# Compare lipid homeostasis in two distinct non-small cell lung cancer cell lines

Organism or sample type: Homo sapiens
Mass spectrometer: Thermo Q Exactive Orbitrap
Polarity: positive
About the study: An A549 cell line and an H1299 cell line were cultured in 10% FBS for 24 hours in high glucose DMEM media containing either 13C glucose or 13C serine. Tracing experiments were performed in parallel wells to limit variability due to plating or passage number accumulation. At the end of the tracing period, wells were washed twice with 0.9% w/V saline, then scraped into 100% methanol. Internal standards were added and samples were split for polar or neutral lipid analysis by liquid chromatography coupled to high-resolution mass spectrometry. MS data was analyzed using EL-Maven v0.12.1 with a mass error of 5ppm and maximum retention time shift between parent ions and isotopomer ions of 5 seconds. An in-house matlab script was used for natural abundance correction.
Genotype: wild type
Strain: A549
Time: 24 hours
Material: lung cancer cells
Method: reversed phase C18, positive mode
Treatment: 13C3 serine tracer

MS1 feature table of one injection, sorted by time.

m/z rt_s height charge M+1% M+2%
808.620 906 3.3e5 1 54 -
680.588 907 2.6e5 - - -
633.542 907 2.5e5 1 43 -
593.551 907 2.3e5 - - -
1339.222 907 1.8e5 1 91 -
846.294 908 6.6e5 - - -
791.502 908 6.5e5 1 40 -
847.294 908 5.8e5 1 76 44
778.693 908 3.7e5 - - -
796.457 908 2.5e5 - - -
271.115 908 1.9e5 - - -
808.739 908 9.8e5 1 56 -
497.381 909 1.2e6 - - -
858.696 909 5.5e5 - - -
783.648 909 1.9e5 1 52 -
824.726 912 5.4e5 1 50 -
864.718 913 1.6e6 1 49 14
862.712 913 1.0e6 1 80 -
842.737 913 7.5e5 - - -
767.445 913 6.7e5 1 44 -
840.731 913 4.2e5 1 86 -
822.719 913 3.1e5 1 77 -
812.652 913 2.8e5 1 54 -
772.400 913 2.6e5 - - -
946.727 913 1.9e5 1 66 -
859.699 914 3.2e5 1 36 -
788.651 914 2.4e5 1 49 -
535.545 915 4.2e5 1 39 -
828.683 915 3.9e5 1 41 -
804.682 915 2.8e5 1 54 -
995.913 916 3.6e5 1 70 -
884.711 920 6.8e5 1 55 18
712.680 920 3.6e5 1 45 -
906.693 920 2.2e5 - - -
734.664 920 2.1e5 - - -
951.883 921 5.4e5 1 64 23
1250.137 921 2.6e5 1 79 -
1395.931 922 4.5e5 - - -
1373.950 922 4.2e5 1 93 37
854.698 922 2.8e5 - - -
862.898 922 2.2e5 - - -
1276.355 922 2.1e5 1 124 -
858.884 922 1.9e5 - - -
866.911 922 1.9e5 - - -
1397.939 922 1.8e5 - - -
855.874 923 3.4e5 1 66 -
848.851 923 2.4e5 - - -
664.651 923 2.0e5 - - -
865.713 924 1.4e6 1 59 78
547.472 924 4.1e5 1 40 -
704.649 924 1.8e5 - - -
851.861 925 4.6e5 1 65 89
1396.935 925 4.1e5 - - -
849.854 925 3.9e5 1 86 -
859.887 925 3.0e5 1 73 104
867.914 925 2.4e5 1 58 -
864.905 925 2.3e5 - - -
865.908 926 3.0e5 - - -
847.846 926 2.8e5 - - -
841.828 926 2.4e5 - - -
857.880 926 2.4e5 - - -
827.781 926 2.3e5 1 47 -
843.833 926 2.1e5 1 73 90
856.817 926 2.0e5 1 65 80
824.770 927 1.3e6 1 54 -
830.699 927 9.0e5 1 53 16
645.558 927 5.2e5 1 44 -
854.811 927 2.0e5 - - -
1324.274 928 5.5e5 1 109 -
689.603 928 5.1e5 - - -
616.629 928 3.8e5 1 46 -
852.681 928 2.7e5 1 62 -
1323.272 928 1.8e5 - - -
711.699 928 1.7e6 1 43 15
690.606 928 1.2e6 1 51 20
709.693 928 7.5e5 - - -
756.636 928 6.8e5 1 50 -
688.600 928 5.6e5 - - -
433.298 928 3.7e5 - - -
732.591 928 3.0e5 1 50 -
754.628 928 2.4e5 - - -
755.632 928 2.3e5 - - -
913.772 928 2.2e5 1 84 -
710.697 929 7.2e5 - - -
413.266 929 3.8e5 - - -
863.900 929 3.4e5 - - -
839.821 929 3.3e5 - - -
556.529 929 2.9e5 - - -
266.275 929 2.0e5 - - -
761.671 930 1.9e5 - - -
561.485 930 1.9e5 - - -
826.777 931 2.4e5 - - -
856.716 931 2.0e5 1 59 -
578.587 931 1.8e5 - - -
343.131 932 2.1e5 - - -
605.548 933 2.0e6 1 38 -
565.555 933 1.9e6 1 43 13
313.273 933 7.7e5 1 20 -
656.582 934 1.6e6 1 43 -
583.566 934 7.0e5 1 41 -
661.537 934 5.6e5 1 46 -
980.279 934 4.8e5 1 91 92
876.632 934 3.5e5 1 38 -
676.662 934 2.7e5 - - -
677.665 934 2.6e5 - - -
830.664 934 1.9e6 1 74 -
700.649 934 1.6e6 1 43 12
660.656 934 1.4e6 1 46 12
699.647 934 8.4e5 - - -
854.652 934 8.4e5 1 50 -
678.667 934 7.6e5 1 40 -
658.649 934 6.2e5 - - -
698.642 934 6.1e5 - - -
852.645 934 6.0e5 1 77 -
659.652 934 4.9e5 - - -
369.383 934 3.2e5 - - -
561.560 935 5.4e5 1 49 -
549.464 935 3.9e5 1 33 -
583.542 935 2.5e5 - - -
689.644 935 2.2e5 - - -
874.624 935 2.1e5 1 76 -
451.450 935 2.1e5 - - -
722.593 936 1.8e5 - - -
868.677 937 6.9e5 1 53 -
716.633 937 2.6e5 1 55 -
1399.965 938 7.6e5 1 76 37
1421.947 938 7.1e5 1 91 45
573.488 938 5.7e5 1 37 -
935.528 939 2.2e5 1 90 -
1443.929 939 2.1e5 1 95 84
1465.911 939 2.0e5 1 65 -
766.692 940 1.3e6 1 55 23
856.680 940 5.9e5 1 73 96
881.521 940 5.9e5 - - -
882.523 940 5.8e5 1 45 18
721.589 940 3.2e5 - - -
878.662 940 2.1e5 1 83 95
754.692 941 5.2e5 - - -
625.576 941 5.2e5 1 56 -
771.647 941 4.6e5 1 51 -
663.532 941 1.1e6 1 40 -
729.561 941 5.0e5 1 55 -
705.518 941 2.9e5 - - -
755.695 944 2.5e5 - - -
832.799 946 3.3e5 - - -
415.194 946 1.9e5 - - -
868.418 947 2.0e6 1 36 13
834.866 947 6.1e5 - - -
357.146 947 4.9e5 - - -
329.242 947 4.6e5 - - -
639.593 947 4.1e5 - - -
753.577 947 3.6e5 1 42 -
698.642 947 3.1e5 - - -
952.650 947 2.7e5 1 62 -
844.374 947 2.3e5 - - -
809.493 947 2.1e5 - - -
976.927 947 1.9e5 1 74 -
687.547 948 1.4e6 1 59 -
838.818 948 4.0e5 - - -
411.326 948 3.5e5 - - -
976.696 948 3.2e5 1 65 -
283.069 948 2.9e5 - - -
810.669 948 2.5e5 1 55 -
862.786 948 2.4e5 1 69 -
345.152 948 2.2e5 - - -
759.646 948 2.1e5 - - -
835.808 948 2.6e5 - - -
836.872 949 4.2e5 - - -
423.064 949 3.7e5 - - -
369.383 949 3.5e5 - - -
325.113 949 2.2e5 - - -
840.825 950 3.6e5 - - -
551.503 950 2.0e5 - - -
831.856 951 1.1e6 1 65 97
837.876 951 6.1e5 1 38 53
821.823 951 5.3e5 1 69 99
834.804 951 3.7e5 - - -
704.690 951 2.3e5 - - -
828.786 951 2.2e5 - - -
835.869 952 9.9e5 - - -
829.849 952 9.8e5 1 63 -
827.843 952 8.2e5 1 71 -
825.836 952 6.6e5 1 68 -
836.811 952 4.6e5 1 59 -
802.698 952 4.2e5 - - -
647.458 952 3.6e5 1 54 -
819.816 952 3.1e5 1 71 -
830.793 952 2.8e5 - - -
842.832 952 2.6e5 - - -
445.277 952 2.5e5 - - -
726.696 952 2.2e5 - - -
655.494 952 1.8e5 - - -
796.739 953 1.8e6 1 57 17
654.667 953 1.8e6 1 45 12
920.708 953 1.6e6 1 63 -
676.648 953 9.7e5 1 43 -
653.664 953 5.6e5 - - -
652.660 953 5.4e5 - - -
674.642 953 3.0e5 - - -
833.803 953 2.6e5 - - -
432.885 953 2.5e5 - - -
978.666 953 2.1e5 1 86 57
880.677 954 3.0e5 1 67 96
675.646 954 3.0e5 - - -
689.550 954 2.9e5 - - -
1469.944 954 2.0e5 - - -
1002.711 954 1.8e5 - - -
668.621 954 1.3e6 1 49 -
674.580 954 6.4e5 1 31 -
1447.963 954 5.1e5 1 92 56
817.809 954 2.1e5 1 74 -
801.694 955 7.6e5 - - -
633.582 955 5.0e5 1 49 -
1425.981 955 4.8e5 1 91 42
367.110 955 4.5e5 - - -
696.686 955 4.4e5 1 46 -
301.211 955 3.5e5 - - -
995.912 955 3.4e5 1 73 34
633.558 955 3.0e5 - - -
339.289 955 2.0e5 - - -
946.726 956 5.1e5 1 56 -
809.666 956 3.5e5 - - -
718.665 957 3.5e5 1 45 -
666.573 958 6.5e5 - - -
599.503 958 2.3e5 - - -
371.162 959 3.7e5 - - -
397.311 959 3.7e5 - - -
678.667 959 3.2e5 1 43 -
804.709 959 2.5e5 - - -
1101.651 960 1.9e5 1 93 58
920.312 961 5.3e5 1 90 74
666.665 962 5.9e5 1 41 -
647.653 962 4.2e5 - - -
648.656 963 1.1e6 1 46 12
688.649 963 1.0e6 1 41 9
381.297 963 8.0e5 - - -
646.650 963 5.6e5 - - -
687.643 963 3.6e5 - - -
664.661 963 2.5e5 - - -
699.589 964 4.7e5 - - -
665.569 965 1.3e6 - - -
694.634 965 4.0e5 1 49 -
1375.966 965 3.0e5 1 90 -
549.488 965 2.9e5 - - -
922.727 966 1.6e6 1 62 29
944.709 966 4.1e5 1 63 -
1397.948 966 3.0e5 1 87 48
659.602 968 2.1e5 - - -
839.712 968 2.5e5 1 49 -
834.755 970 5.5e5 - - -
657.601 971 4.5e5 - - -
759.646 971 2.1e5 - - -
860.711 972 2.8e5 1 54 -
549.560 972 2.4e5 - - -
754.692 973 4.9e5 1 50 -
1453.001 973 1.8e5 - - -
1473.978 974 2.1e5 1 77 60
575.503 975 2.6e6 1 40 -
679.585 975 4.6e5 - - -
892.933 975 2.8e5 - - -
1467.927 975 2.8e5 1 90 -
897.951 975 2.8e5 - - -
1420.010 975 2.6e5 1 45 -
819.532 975 2.4e5 - - -
948.743 975 2.4e5 1 54 -
615.499 975 1.9e5 1 55 -
1423.963 976 1.5e6 1 81 43
1401.982 976 1.3e6 1 89 43
1445.945 976 4.8e5 1 86 -
667.574 976 2.2e5 - - -
1419.008 979 2.7e5 - - -
547.472 980 2.1e5 - - -
367.335 980 2.0e5 - - -
893.936 981 3.9e5 1 67 89
687.632 981 3.3e5 - - -
1250.138 981 2.5e5 1 73 36
721.576 982 2.1e5 - - -
857.756 982 2.1e5 - - -
896.947 982 2.1e5 - - -
886.910 984 2.3e5 - - -
795.475 985 2.2e5 - - -
886.726 986 5.1e5 1 62 23
1056.297 986 4.4e5 1 60 43
1054.297 986 4.0e5 1 104 -
329.194 987 5.2e5 - - -
889.921 987 3.4e5 1 78 -
740.712 987 2.7e5 1 69 -
874.806 987 2.0e5 - - -
725.606 987 2.0e5 - - -
341.157 987 2.0e5 - - -
383.330 987 1.9e5 - - -
880.829 988 3.2e5 - - -
858.756 988 2.8e5 1 60 -
868.787 988 2.6e5 - - -
885.846 988 2.2e5 - - -
888.856 988 1.9e5 - - -
887.915 988 3.2e5 - - -
1211.841 989 1.1e6 2 159 -
835.759 989 3.2e5 - - -
886.848 989 2.7e5 - - -
879.884 990 8.1e5 1 68 85
873.863 990 5.6e5 - - -
891.928 990 4.0e5 - - -
885.907 990 3.9e5 - - -
884.903 990 2.6e5 - - -
710.702 990 1.8e5 - - -
699.598 991 4.1e5 1 60 -
882.834 991 3.4e5 - - -
866.780 991 2.1e5 1 83 -
792.708 993 1.1e6 1 54 20
829.799 993 6.0e5 - - -
1211.341 993 5.7e5 - - -
883.899 993 4.7e5 - - -
1493.942 993 3.4e5 1 83 54
872.802 993 2.8e5 - - -
912.741 993 2.5e5 - - -
1449.978 994 1.7e6 1 81 -
601.519 994 1.6e6 1 43 -
1427.996 994 1.4e6 1 93 46
875.870 994 7.6e5 1 83 -
1471.960 994 5.8e5 1 79 45
874.866 994 4.7e5 - - -
797.663 994 4.6e5 - - -
1445.023 994 3.7e5 1 88 -
870.793 994 3.5e5 - - -
884.841 994 3.3e5 - - -
1452.989 994 3.1e5 - - -
878.820 994 2.6e5 - - -
727.566 995 4.3e5 1 50 -
749.548 995 3.3e5 1 60 -
883.839 995 2.4e5 - - -
830.802 996 3.3e5 - - -
888.918 996 2.5e5 - - -
869.791 996 2.3e5 - - -
871.796 996 2.2e5 - - -
853.798 997 9.1e5 - - -
877.877 997 8.5e5 1 70 -
1451.985 997 7.0e5 - - -
869.850 997 6.7e5 1 82 75
855.742 997 3.7e5 - - -
798.666 997 2.6e5 - - -
865.837 998 1.0e6 - - -
867.844 998 9.4e5 - - -
852.797 998 7.4e5 - - -
860.820 998 6.7e5 - - -
881.832 998 2.5e5 - - -
855.804 999 4.9e5 - - -
866.840 1001 9.4e5 - - -
859.817 1001 4.9e5 - - -
716.634 1001 2.2e5 1 45 -
856.747 1001 2.2e5 - - -
662.672 1002 2.0e6 1 46 13
702.664 1002 1.7e6 1 43 11
859.879 1002 1.4e6 - - -
851.852 1002 1.1e6 - - -
864.834 1002 1.0e6 - - -
863.830 1002 9.0e5 - - -
862.827 1002 8.7e5 - - -
868.847 1002 8.2e5 - - -
700.657 1002 7.7e5 - - -
851.790 1002 7.3e5 - - -
661.668 1002 6.9e5 - - -
861.823 1002 6.4e5 - - -
850.849 1002 6.3e5 - - -
701.660 1002 5.7e5 - - -
858.814 1002 4.7e5 - - -
842.823 1002 3.0e5 - - -
353.266 1002 1.8e5 - - -
857.872 1002 1.3e6 - - -
861.886 1002 1.2e6 1 56 76
680.682 1002 1.0e6 1 45 16
660.664 1002 8.1e5 - - -
854.801 1002 7.7e5 - - -
865.899 1002 6.6e5 1 37 52
843.825 1002 5.9e5 - - -
856.807 1002 5.7e5 - - -
679.679 1002 4.1e5 - - -
678.675 1002 3.9e5 - - -
848.779 1002 3.0e5 - - -
839.815 1002 2.7e5 1 77 -
837.807 1002 2.0e5 - - -
855.866 1005 1.2e6 1 70 -
850.786 1005 1.2e6 - - -
853.859 1005 1.0e6 1 71 -
847.839 1005 1.0e6 1 67 106
858.875 1005 8.8e5 - - -
860.882 1005 8.2e5 - - -
845.832 1005 7.9e5 1 74 -
852.856 1005 6.7e5 - - -
857.810 1005 3.7e5 - - -
841.819 1005 3.3e5 - - -
721.590 1005 3.2e5 1 56 -
636.665 1006 2.7e5 - - -
844.828 1007 4.3e5 - - -
643.585 1007 2.9e5 - - -
659.574 1008 2.6e6 1 51 12
357.318 1008 7.0e5 - - -
858.695 1008 6.2e5 1 66 104
849.785 1008 2.0e5 - - -
584.561 1009 6.2e5 1 35 -
